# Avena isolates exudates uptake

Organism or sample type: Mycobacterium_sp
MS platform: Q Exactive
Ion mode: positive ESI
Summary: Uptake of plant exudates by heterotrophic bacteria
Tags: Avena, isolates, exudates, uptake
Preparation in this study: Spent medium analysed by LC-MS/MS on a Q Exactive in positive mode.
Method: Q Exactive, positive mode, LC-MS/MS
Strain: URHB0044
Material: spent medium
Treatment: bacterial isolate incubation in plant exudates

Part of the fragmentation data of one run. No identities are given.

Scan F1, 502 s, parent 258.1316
155.069:32
171.064:75
258.132:100

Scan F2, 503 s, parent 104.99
58.066:49
60.082:100
61.085:3
69.071:3
70.066:5
73.066:5
88.077:15

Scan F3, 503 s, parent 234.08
112.074:15
144.994:76
234.078:100

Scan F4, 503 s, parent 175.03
85.066:7
98.985:19
104.108:3
129.022:21
129.105:28
157.017:70
175.028:100

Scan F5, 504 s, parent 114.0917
57.071:1
68.051:1
69.035:1
69.071:4
70.066:1
71.061:1
72.082:2
73.066:1
79.055:5
86.061:1
95.061:2
96.045:1
96.064:1
96.082:5
97.066:1
97.077:1
98.061:1
114.092:100

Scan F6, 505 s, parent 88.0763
70.066:28
72.046:5
72.082:17
88.077:100

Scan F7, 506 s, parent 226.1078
60.046:100
90.056:10
107.050:5
112.049:4
147.045:3
167.055:16
226.108:24

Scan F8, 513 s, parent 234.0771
112.074:25
144.994:94
234.078:100

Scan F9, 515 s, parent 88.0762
70.066:29
72.046:4
72.082:17
88.077:100

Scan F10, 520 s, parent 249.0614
69.071:1
78.046:1
93.074:1
104.993:2
117.988:1
160.968:9
161.097:6
212.230:1
249.062:100

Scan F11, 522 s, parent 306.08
174.039:100
219.175:20
306.082:75

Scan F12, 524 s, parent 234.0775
112.074:29
144.994:97
234.078:100
